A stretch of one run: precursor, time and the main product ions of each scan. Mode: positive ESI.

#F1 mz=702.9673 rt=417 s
m/z (Th) | relative abundance
---: | ---:
495.274 | 16
451.247 | 19
407.218 | 18
365.150 | 100
291.243 | 44
247.215 | 53
177.119 | 43
166.097 | 20
147.086 | 15
144.082 | 30
133.090 | 78
124.085 | 13
121.069 | 19
89.062 | 34

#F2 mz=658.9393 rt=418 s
m/z (Th) | relative abundance
---: | ---:
495.273 | 22
451.246 | 33
407.218 | 26
291.242 | 58
247.215 | 88
177.119 | 53
166.096 | 22
165.097 | 25
147.086 | 20
144.082 | 37
133.091 | 100
124.084 | 21
121.069 | 48
89.062 | 48

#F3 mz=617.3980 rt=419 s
m/z (Th) | relative abundance
---: | ---:
617.391 | 100
615.386 | 4
614.884 | 8
614.383 | 11
451.246 | 3
291.243 | 4
247.216 | 6
177.120 | 3
166.096 | 2
147.085 | 2
144.082 | 2
133.090 | 8
121.068 | 4
89.062 | 4

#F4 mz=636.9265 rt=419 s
m/z (Th) | relative abundance
---: | ---:
495.275 | 19
451.247 | 29
407.219 | 22
337.119 | 17
291.243 | 44
247.215 | 76
177.120 | 51
166.097 | 26
165.095 | 20
147.086 | 17
144.083 | 35
133.090 | 100
121.069 | 40
89.062 | 56

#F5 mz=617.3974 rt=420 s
m/z (Th) | relative abundance
---: | ---:
617.393 | 100
615.386 | 4
614.887 | 7
614.382 | 9
540.027 | 3
451.248 | 3
319.237 | 8
291.244 | 3
247.216 | 5
177.118 | 4
144.082 | 3
133.090 | 7
121.068 | 3
89.062 | 4

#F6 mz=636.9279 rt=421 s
m/z (Th) | relative abundance
---: | ---:
495.274 | 19
451.247 | 30
407.219 | 22
337.118 | 44
291.245 | 49
247.216 | 66
177.118 | 63
166.097 | 31
165.097 | 17
147.086 | 17
144.082 | 33
133.090 | 100
121.069 | 35
89.062 | 50

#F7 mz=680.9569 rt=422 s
m/z (Th) | relative abundance
---: | ---:
407.222 | 12
366.155 | 19
365.151 | 100
337.119 | 40
291.245 | 26
247.217 | 42
177.120 | 29
166.097 | 11
147.087 | 12
144.082 | 15
133.091 | 57
124.086 | 12
121.069 | 21
89.062 | 27

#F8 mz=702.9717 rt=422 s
m/z (Th) | relative abundance
---: | ---:
495.278 | 20
451.249 | 24
407.220 | 20
365.152 | 41
291.244 | 49
247.216 | 60
177.120 | 39
166.098 | 33
165.099 | 22
147.087 | 20
144.082 | 34
133.091 | 100
121.069 | 29
89.062 | 37

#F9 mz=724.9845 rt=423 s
m/z (Th) | relative abundance
---: | ---:
495.276 | 26
451.248 | 21
407.223 | 19
365.150 | 21
291.245 | 62
247.217 | 70
221.146 | 21
177.120 | 51
166.096 | 23
165.098 | 18
144.083 | 36
133.091 | 100
121.070 | 24
89.062 | 44

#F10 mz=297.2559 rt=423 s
m/z (Th) | relative abundance
---: | ---:
251.249 | 14
184.149 | 8
183.146 | 100
170.171 | 5
169.166 | 32
169.131 | 10
153.134 | 7
141.131 | 6
135.121 | 6
121.106 | 6
109.105 | 16
95.089 | 23
93.073 | 6
81.072 | 15

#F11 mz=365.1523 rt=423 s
m/z (Th) | relative abundance
---: | ---:
365.151 | 100
243.111 | 12
197.020 | 5

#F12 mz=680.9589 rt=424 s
m/z (Th) | relative abundance
---: | ---:
677.473 | 9
451.253 | 7
366.155 | 18
365.152 | 100
338.127 | 7
337.121 | 41
291.245 | 21
247.216 | 26
177.119 | 15
147.085 | 8
144.082 | 14
133.091 | 30
121.068 | 9
89.062 | 10

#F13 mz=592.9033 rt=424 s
m/z (Th) | relative abundance
---: | ---:
590.419 | 18
451.252 | 28
407.221 | 30
291.245 | 39
279.244 | 20
247.217 | 64
177.120 | 42
166.098 | 26
165.097 | 19
147.087 | 30
144.083 | 27
133.091 | 100
121.069 | 44
89.062 | 40

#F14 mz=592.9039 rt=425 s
m/z (Th) | relative abundance
---: | ---:
590.420 | 26
589.420 | 36
407.223 | 38
297.255 | 29
291.246 | 58
279.243 | 27
247.216 | 92
177.120 | 69
166.098 | 27
165.098 | 37
147.085 | 28
133.091 | 100
121.069 | 48
89.062 | 70

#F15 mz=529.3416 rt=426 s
m/z (Th) | relative abundance
---: | ---:
529.340 | 100
527.336 | 11
527.002 | 6
526.833 | 11
526.663 | 7
526.333 | 14
407.224 | 4
291.243 | 4
247.217 | 5
233.089 | 5
177.120 | 6
133.091 | 12
121.069 | 7
89.063 | 4

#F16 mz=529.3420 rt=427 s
m/z (Th) | relative abundance
---: | ---:
529.341 | 100
527.338 | 9
526.998 | 6
526.836 | 9
526.668 | 8
526.331 | 11
451.250 | 3
247.216 | 7
233.084 | 6
177.121 | 4
144.081 | 4
133.091 | 14
121.070 | 6
89.063 | 8

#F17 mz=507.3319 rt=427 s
m/z (Th) | relative abundance
---: | ---:
505.317 | 71
504.823 | 100
504.319 | 97
451.254 | 31
421.238 | 36
407.225 | 38
381.210 | 40
251.095 | 31
247.216 | 43
147.085 | 32
144.079 | 35
133.092 | 81
121.069 | 71
89.062 | 68

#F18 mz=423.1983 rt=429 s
m/z (Th) | relative abundance
---: | ---:
423.198 | 100
421.302 | 11
420.301 | 35
372.235 | 4
371.228 | 18
353.218 | 10
339.238 | 3
335.200 | 2
302.159 | 7
301.155 | 44
181.000 | 5
133.109 | 2
105.039 | 5
89.062 | 2

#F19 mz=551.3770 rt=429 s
m/z (Th) | relative abundance
---: | ---:
551.379 | 100
549.368 | 2
548.854 | 3
548.351 | 4
495.280 | 2
451.252 | 2
407.222 | 1
338.126 | 1
247.218 | 1
177.122 | 3
144.084 | 1
133.092 | 6
121.068 | 2
89.064 | 4

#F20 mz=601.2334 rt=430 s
m/z (Th) | relative abundance
---: | ---:
601.232 | 100
599.384 | 2
480.194 | 2
479.191 | 6
382.116 | 6
381.113 | 22
365.158 | 2
261.123 | 2
234.095 | 2
233.090 | 19
163.083 | 1
133.092 | 3
121.070 | 1
89.064 | 2

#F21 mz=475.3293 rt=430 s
m/z (Th) | relative abundance
---: | ---:
475.329 | 100
473.367 | 100
472.823 | 18
472.319 | 20
405.183 | 3
375.219 | 2
371.229 | 4
289.177 | 3
277.110 | 2
177.120 | 3
144.085 | 2
133.093 | 6
89.063 | 7
71.088 | 2

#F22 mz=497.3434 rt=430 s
m/z (Th) | relative abundance
---: | ---:
497.344 | 100
495.338 | 6
494.834 | 11
494.334 | 16
481.289 | 2
472.324 | 2
321.142 | 2
251.097 | 2
241.228 | 2
177.121 | 4
144.086 | 2
133.089 | 6
121.070 | 2
89.062 | 6

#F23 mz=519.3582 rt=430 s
m/z (Th) | relative abundance
---: | ---:
519.358 | 100
517.396 | 59
516.846 | 8
516.349 | 10
375.222 | 1
333.201 | 2
277.110 | 2
251.093 | 1
221.150 | 2
177.120 | 4
166.101 | 2
144.084 | 3
133.092 | 8
89.063 | 3

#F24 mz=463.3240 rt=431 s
m/z (Th) | relative abundance
---: | ---:
463.325 | 100
461.309 | 2
460.809 | 2
460.781 | 1
460.294 | 2
337.182 | 2
251.093 | 2
233.084 | 2
177.120 | 2
133.092 | 5
121.104 | 1
105.039 | 2
89.062 | 2
85.101 | 1

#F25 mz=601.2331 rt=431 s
m/z (Th) | relative abundance
---: | ---:
601.232 | 100
599.378 | 2
480.194 | 4
479.190 | 13
382.115 | 4
381.113 | 20
365.154 | 2
261.123 | 2
234.093 | 2
233.089 | 17
177.120 | 2
133.092 | 3
121.069 | 1
89.064 | 1

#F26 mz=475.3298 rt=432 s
m/z (Th) | relative abundance
---: | ---:
475.328 | 100
473.821 | 2
473.367 | 83
472.820 | 15
472.318 | 34
450.311 | 2
427.342 | 3
405.181 | 3
371.234 | 3
333.209 | 2
277.109 | 3
177.119 | 4
133.092 | 11
89.063 | 6

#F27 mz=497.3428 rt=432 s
m/z (Th) | relative abundance
---: | ---:
497.342 | 100
495.333 | 7
494.835 | 13
494.338 | 15
333.200 | 2
261.122 | 1
221.147 | 2
207.065 | 2
177.120 | 3
144.084 | 2
133.091 | 9
102.073 | 2
89.063 | 5
85.106 | 2

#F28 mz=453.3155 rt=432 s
m/z (Th) | relative abundance
---: | ---:
453.314 | 100
451.312 | 11
450.809 | 30
450.308 | 43
277.107 | 5
274.195 | 3
251.088 | 5
233.076 | 3
177.121 | 5
177.062 | 3
149.066 | 4
133.092 | 9
121.107 | 4
89.063 | 9

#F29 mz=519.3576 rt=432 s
m/z (Th) | relative abundance
---: | ---:
519.357 | 100
517.396 | 69
516.849 | 10
516.344 | 11
333.213 | 2
331.190 | 1
251.089 | 1
221.149 | 2
177.121 | 3
166.098 | 2
144.087 | 2
133.092 | 3
102.071 | 1
89.063 | 4

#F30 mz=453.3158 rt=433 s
m/z (Th) | relative abundance
---: | ---:
453.314 | 100
451.812 | 3
451.308 | 10
450.807 | 30
450.305 | 43
428.292 | 7
321.135 | 3
296.204 | 3
277.117 | 3
251.088 | 4
207.067 | 3
177.122 | 3
133.091 | 8
89.064 | 6

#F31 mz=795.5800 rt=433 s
m/z (Th) | relative abundance
---: | ---:
795.580 | 100
793.561 | 1
793.504 | 1
792.627 | 1
133.090 | 1

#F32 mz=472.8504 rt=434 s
m/z (Th) | relative abundance
---: | ---:
471.301 | 47
470.304 | 36
450.305 | 41
423.191 | 32
277.106 | 42
251.094 | 70
221.055 | 37
177.120 | 57
154.096 | 31
144.086 | 43
142.096 | 30
134.095 | 26
133.091 | 100
89.063 | 83

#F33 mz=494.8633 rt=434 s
m/z (Th) | relative abundance
---: | ---:
493.335 | 52
493.262 | 39
492.800 | 27
492.324 | 71
333.202 | 24
289.180 | 20
277.111 | 23
251.089 | 22
207.060 | 19
177.122 | 79
133.092 | 100
124.087 | 21
89.062 | 27
85.104 | 31

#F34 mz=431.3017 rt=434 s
m/z (Th) | relative abundance
---: | ---:
431.304 | 35
429.339 | 100
429.244 | 3
428.793 | 27
428.291 | 30
365.168 | 2
321.137 | 3
277.113 | 4
251.095 | 4
233.085 | 5
197.023 | 2
144.085 | 2
133.091 | 3
89.063 | 6

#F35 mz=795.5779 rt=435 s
m/z (Th) | relative abundance
---: | ---:
795.577 | 100
793.564 | 1
793.502 | 1
133.091 | 1

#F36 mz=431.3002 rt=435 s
m/z (Th) | relative abundance
---: | ---:
431.300 | 45
429.789 | 3
429.338 | 100
428.793 | 37
428.291 | 48
406.277 | 3
277.099 | 4
251.092 | 9
233.078 | 5
207.063 | 6
149.067 | 4
133.091 | 8
105.038 | 3
89.063 | 5

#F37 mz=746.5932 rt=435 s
m/z (Th) | relative abundance
---: | ---:
746.596 | 76
730.564 | 14
729.567 | 33
547.354 | 9
315.303 | 11
271.278 | 9
221.146 | 13
183.219 | 10
178.124 | 8
177.119 | 65
134.095 | 8
133.091 | 100
127.154 | 9
89.062 | 33

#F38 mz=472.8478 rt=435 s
m/z (Th) | relative abundance
---: | ---:
471.340 | 39
450.317 | 25
427.336 | 31
277.108 | 25
221.057 | 30
181.045 | 27
177.119 | 53
144.082 | 40
133.090 | 82
102.072 | 26
89.062 | 100

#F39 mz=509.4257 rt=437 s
m/z (Th) | relative abundance
---: | ---:
507.350 | 100
507.262 | 4
362.249 | 3
333.202 | 4
327.214 | 4
289.175 | 3
274.191 | 3
178.124 | 3
177.120 | 14
134.093 | 3
133.090 | 24
111.119 | 3
89.062 | 16
85.105 | 5

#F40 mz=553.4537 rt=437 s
m/z (Th) | relative abundance
---: | ---:
551.376 | 100
527.842 | 5
519.351 | 6
371.240 | 5
221.148 | 5
177.118 | 26
163.083 | 4
144.085 | 4
134.094 | 4
133.090 | 70
111.121 | 6
89.062 | 30
85.104 | 10
71.087 | 4

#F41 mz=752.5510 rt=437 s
m/z (Th) | relative abundance
---: | ---:
752.551 | 37
751.548 | 100

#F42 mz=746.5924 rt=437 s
m/z (Th) | relative abundance
---: | ---:
746.591 | 83
730.570 | 17
729.565 | 38
315.303 | 13
309.202 | 8
271.276 | 11
265.177 | 8
221.150 | 20
183.219 | 14
177.119 | 63
133.091 | 100
131.073 | 8
89.062 | 38
85.103 | 10

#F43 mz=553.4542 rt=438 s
m/z (Th) | relative abundance
---: | ---:
551.373 | 61
550.367 | 6
384.262 | 7
371.247 | 13
327.216 | 10
183.223 | 6
177.118 | 43
134.095 | 6
133.091 | 100
127.154 | 8
117.094 | 10
111.119 | 10
89.062 | 63
85.101 | 9

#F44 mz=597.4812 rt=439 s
m/z (Th) | relative abundance
---: | ---:
595.401 | 35
479.189 | 17
415.268 | 9
381.107 | 26
362.246 | 8
233.088 | 20
221.147 | 9
177.120 | 40
163.081 | 10
149.065 | 16
133.092 | 100
127.153 | 9
89.063 | 59
85.104 | 12

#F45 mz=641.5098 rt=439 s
m/z (Th) | relative abundance
---: | ---:
639.911 | 6
639.423 | 24
638.457 | 7
406.275 | 6
221.148 | 11
177.119 | 38
134.096 | 6
133.091 | 100
131.075 | 6
117.096 | 8
113.136 | 6
99.121 | 7
89.063 | 38
85.103 | 8

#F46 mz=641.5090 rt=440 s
m/z (Th) | relative abundance
---: | ---:
641.505 | 7
639.415 | 22
638.438 | 9
459.295 | 7
406.279 | 9
315.302 | 8
221.148 | 9
183.220 | 7
177.119 | 39
133.091 | 100
99.120 | 10
89.063 | 56
87.046 | 7
85.105 | 7

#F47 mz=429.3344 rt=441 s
m/z (Th) | relative abundance
---: | ---:
429.336 | 100
406.276 | 3
321.137 | 2
303.126 | 1
277.111 | 3
274.193 | 1
251.086 | 2
233.078 | 1
207.060 | 2
177.122 | 1
163.032 | 1
133.089 | 2
124.085 | 1
89.063 | 2

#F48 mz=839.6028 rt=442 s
m/z (Th) | relative abundance
---: | ---:
839.603 | 100
837.588 | 1
836.648 | 1
133.093 | 1

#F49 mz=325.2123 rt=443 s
m/z (Th) | relative abundance
---: | ---:
325.213 | 100
269.149 | 11
251.056 | 4
215.039 | 3
205.009 | 4

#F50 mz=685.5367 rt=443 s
m/z (Th) | relative abundance
---: | ---:
685.532 | 7
503.327 | 7
271.272 | 7
265.174 | 6
221.148 | 13
183.215 | 11
177.119 | 46
134.093 | 10
133.091 | 100
127.154 | 6
117.094 | 7
113.137 | 10
89.062 | 47
85.104 | 6

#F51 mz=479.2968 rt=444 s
m/z (Th) | relative abundance
---: | ---:
477.337 | 7
349.154 | 7
293.091 | 10
275.077 | 7
237.027 | 9
220.019 | 6
219.015 | 100
201.002 | 11
193.068 | 4
191.018 | 20
177.119 | 5
137.005 | 46
133.090 | 13
89.062 | 6

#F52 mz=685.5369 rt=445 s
m/z (Th) | relative abundance
---: | ---:
683.449 | 9
682.455 | 8
385.194 | 11
325.211 | 7
315.302 | 7
271.276 | 11
221.146 | 10
183.219 | 16
177.119 | 46
134.094 | 8
133.090 | 100
117.095 | 8
89.062 | 49
85.103 | 10

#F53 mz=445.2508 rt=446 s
m/z (Th) | relative abundance
---: | ---:
445.251 | 21
443.353 | 100
390.190 | 2
389.186 | 9
371.175 | 1
343.178 | 2
333.121 | 4
315.110 | 7
287.113 | 1
259.046 | 5
179.075 | 6
177.036 | 1

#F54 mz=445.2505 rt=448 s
m/z (Th) | relative abundance
---: | ---:
445.250 | 14
443.352 | 100
390.190 | 1
389.186 | 6
343.178 | 1
333.122 | 3
315.110 | 4
259.045 | 3
179.075 | 4

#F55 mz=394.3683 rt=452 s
m/z (Th) | relative abundance
---: | ---:
377.342 | 24
295.073 | 17
207.020 | 18
195.130 | 73
183.224 | 16
177.117 | 29
133.089 | 31
89.063 | 100
85.104 | 21
71.091 | 20

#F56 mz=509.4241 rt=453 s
m/z (Th) | relative abundance
---: | ---:
507.330 | 17
441.175 | 7
385.113 | 7
327.218 | 11
296.204 | 35
221.148 | 10
183.216 | 10
177.120 | 18
134.093 | 9
133.090 | 100
107.073 | 8
89.062 | 62
85.103 | 18
71.087 | 8

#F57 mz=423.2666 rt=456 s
m/z (Th) | relative abundance
---: | ---:
255.072 | 2
239.156 | 1
237.061 | 4
199.008 | 16
182.000 | 5
180.997 | 100
163.989 | 2
162.985 | 38
154.003 | 2
153.000 | 54
134.988 | 12
133.092 | 3
89.062 | 5
85.104 | 1

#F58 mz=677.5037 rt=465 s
m/z (Th) | relative abundance
---: | ---:
677.503 | 100
675.474 | 2
675.407 | 1
632.406 | 1
367.159 | 1
366.151 | 11
365.149 | 44
339.128 | 1
338.118 | 4
337.116 | 22
243.112 | 1
227.136 | 1
149.067 | 1

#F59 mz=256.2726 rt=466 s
m/z (Th) | relative abundance
---: | ---:
256.272 | 100
130.127 | 6
116.110 | 3
102.095 | 10
88.077 | 8

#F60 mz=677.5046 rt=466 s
m/z (Th) | relative abundance
---: | ---:
677.504 | 100
675.497 | 1
675.425 | 1
632.426 | 1
631.408 | 1
367.156 | 1
366.153 | 11
365.149 | 52
365.060 | 1
338.121 | 4
337.116 | 30
133.090 | 1

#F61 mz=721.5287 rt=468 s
m/z (Th) | relative abundance
---: | ---:
721.528 | 100
719.520 | 4
719.473 | 5
719.427 | 3
718.505 | 2
337.114 | 4
233.081 | 2
133.091 | 2

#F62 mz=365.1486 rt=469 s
m/z (Th) | relative abundance
---: | ---:
365.147 | 100
243.111 | 5

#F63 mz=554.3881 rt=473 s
m/z (Th) | relative abundance
---: | ---:
554.387 | 100
552.390 | 3
551.638 | 2
551.383 | 8
133.091 | 3
117.093 | 2

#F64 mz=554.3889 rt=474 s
m/z (Th) | relative abundance
---: | ---:
554.389 | 100
552.373 | 2
551.881 | 2
551.380 | 4
149.068 | 3

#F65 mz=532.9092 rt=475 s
m/z (Th) | relative abundance
---: | ---:
531.400 | 100
530.375 | 11
530.335 | 7
175.138 | 8
157.126 | 7
117.093 | 7
115.085 | 6

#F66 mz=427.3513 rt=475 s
m/z (Th) | relative abundance
---: | ---:
427.354 | 100
233.909 | 5
225.081 | 16
197.088 | 5
179.078 | 5
95.087 | 5

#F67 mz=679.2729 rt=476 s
m/z (Th) | relative abundance
---: | ---:
677.500 | 46
677.312 | 2
677.254 | 1
367.155 | 4
366.151 | 25
365.148 | 100
362.279 | 1
338.118 | 8
337.117 | 64
133.089 | 1

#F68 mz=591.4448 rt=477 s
m/z (Th) | relative abundance
---: | ---:
591.450 | 4
589.446 | 53
430.391 | 1
429.385 | 4
413.383 | 6
412.379 | 35
412.315 | 1
411.375 | 100
393.365 | 1
81.072 | 1

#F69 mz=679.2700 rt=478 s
m/z (Th) | relative abundance
---: | ---:
677.501 | 100
677.391 | 1
677.331 | 2
367.156 | 3
366.152 | 18
365.148 | 91
365.078 | 1
339.117 | 1
338.117 | 6
337.116 | 37

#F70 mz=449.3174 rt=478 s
m/z (Th) | relative abundance
---: | ---:
449.317 | 100
447.319 | 5
447.281 | 3
133.109 | 3

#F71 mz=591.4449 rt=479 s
m/z (Th) | relative abundance
---: | ---:
591.448 | 6
589.447 | 100
429.387 | 4
413.383 | 4
412.377 | 29
412.320 | 2
411.376 | 95
411.313 | 3
403.243 | 2
393.362 | 3
147.126 | 2
133.091 | 3

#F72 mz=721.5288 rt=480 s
m/z (Th) | relative abundance
---: | ---:
721.530 | 100
719.468 | 5
337.115 | 4

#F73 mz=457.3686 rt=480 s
m/z (Th) | relative abundance
---: | ---:
457.365 | 100
455.367 | 43
440.374 | 3
439.369 | 9
437.356 | 10
422.367 | 7
421.359 | 18
419.345 | 2
369.331 | 2
215.150 | 2
193.166 | 3
187.154 | 3
121.104 | 3
107.089 | 3

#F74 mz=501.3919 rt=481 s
m/z (Th) | relative abundance
---: | ---:
501.391 | 100
499.382 | 5
261.115 | 2

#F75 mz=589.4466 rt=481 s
m/z (Th) | relative abundance
---: | ---:
589.446 | 100
587.419 | 1
429.385 | 1
412.379 | 4
411.375 | 14

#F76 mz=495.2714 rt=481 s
m/z (Th) | relative abundance
---: | ---:
495.274 | 100
493.344 | 62
493.246 | 3
440.209 | 7
439.206 | 20
153.053 | 3
133.090 | 4

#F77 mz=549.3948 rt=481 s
m/z (Th) | relative abundance
---: | ---:
549.394 | 100
547.424 | 23
546.503 | 3
546.424 | 69
545.420 | 3
338.114 | 4
337.116 | 22
233.087 | 5

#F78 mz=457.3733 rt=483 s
m/z (Th) | relative abundance
---: | ---:
455.367 | 100
440.373 | 11
439.373 | 26
437.357 | 22
422.364 | 22
421.360 | 91
403.348 | 11
327.279 | 7
215.150 | 7
175.160 | 7
173.139 | 8
147.122 | 9
135.121 | 13
133.106 | 10

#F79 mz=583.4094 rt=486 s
m/z (Th) | relative abundance
---: | ---:
583.410 | 100
581.417 | 2
581.287 | 2
580.903 | 4
580.685 | 2
580.403 | 2
267.164 | 2
133.089 | 2
117.093 | 2

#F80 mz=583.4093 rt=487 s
m/z (Th) | relative abundance
---: | ---:
583.410 | 100
581.390 | 1
581.324 | 2
580.901 | 1
580.402 | 1
483.392 | 1
267.165 | 2
177.119 | 2
175.140 | 1
133.090 | 3

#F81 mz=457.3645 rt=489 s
m/z (Th) | relative abundance
---: | ---:
457.364 | 100
455.365 | 18
440.374 | 2
437.350 | 3
422.361 | 4
421.358 | 7
299.244 | 2
193.165 | 2
149.060 | 2
121.102 | 2

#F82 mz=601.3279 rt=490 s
m/z (Th) | relative abundance
---: | ---:
601.328 | 100
546.270 | 4
545.263 | 15
528.258 | 5
527.254 | 16
501.272 | 5
500.263 | 3
499.259 | 9
471.189 | 9
443.194 | 3
316.110 | 5
315.106 | 35
259.042 | 11
179.072 | 8

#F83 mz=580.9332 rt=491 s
m/z (Th) | relative abundance
---: | ---:
449.205 | 6
393.145 | 6
375.131 | 7
319.066 | 17
264.007 | 10
263.003 | 100
244.992 | 22
237.060 | 9
235.008 | 37
219.011 | 9
216.996 | 10
199.006 | 7
180.995 | 50
162.984 | 6

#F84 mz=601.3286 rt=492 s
m/z (Th) | relative abundance
---: | ---:
601.328 | 100
546.266 | 4
545.264 | 17
528.257 | 4
527.253 | 17
501.270 | 5
500.259 | 3
499.258 | 11
471.190 | 10
443.193 | 4
316.108 | 5
315.106 | 37
259.042 | 16
179.073 | 14

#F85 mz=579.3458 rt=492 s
m/z (Th) | relative abundance
---: | ---:
449.205 | 8
393.141 | 7
319.067 | 14
264.007 | 10
263.003 | 100
244.992 | 24
237.059 | 8
235.007 | 36
219.011 | 7
216.997 | 10
199.006 | 9
180.995 | 48
162.984 | 8
152.998 | 7

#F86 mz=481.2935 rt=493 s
m/z (Th) | relative abundance
---: | ---:
481.290 | 100
479.350 | 5
425.224 | 10

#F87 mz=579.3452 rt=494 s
m/z (Th) | relative abundance
---: | ---:
449.208 | 6
375.132 | 6
319.067 | 12
264.007 | 11
263.003 | 100
244.991 | 20
237.060 | 9
235.007 | 39
219.012 | 9
216.997 | 8
199.007 | 9
180.995 | 49
162.984 | 8
152.999 | 9

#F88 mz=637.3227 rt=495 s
m/z (Th) | relative abundance
---: | ---:
637.324 | 41
583.265 | 5
582.261 | 29
581.258 | 100
526.199 | 9
525.196 | 30
469.133 | 5
394.103 | 4
393.098 | 38
338.036 | 3
337.033 | 25
295.117 | 2
239.054 | 4
147.120 | 6

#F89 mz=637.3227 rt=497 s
m/z (Th) | relative abundance
---: | ---:
637.322 | 39
583.265 | 6
582.262 | 32
581.258 | 100
526.198 | 11
525.194 | 34
469.131 | 5
394.098 | 6
393.098 | 42
338.040 | 4
337.034 | 30
325.209 | 3
239.054 | 6
147.119 | 8

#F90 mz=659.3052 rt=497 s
m/z (Th) | relative abundance
---: | ---:
659.307 | 100
657.474 | 15
656.463 | 3
583.261 | 3
337.118 | 4

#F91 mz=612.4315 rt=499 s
m/z (Th) | relative abundance
---: | ---:
612.430 | 100
610.417 | 2
610.368 | 2
609.424 | 3
609.352 | 4
563.389 | 1
561.252 | 2
487.172 | 2
353.074 | 2
317.180 | 2
315.105 | 4
283.272 | 3
269.147 | 3
233.188 | 1

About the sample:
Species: Homo sapiens
MS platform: maXis
Preparation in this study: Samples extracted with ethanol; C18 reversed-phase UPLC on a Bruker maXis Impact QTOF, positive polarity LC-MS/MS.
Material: skin swab
Clinical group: healthy late preterm infant
Method: C18 RP-UPLC maXis Impact positive mode
Repository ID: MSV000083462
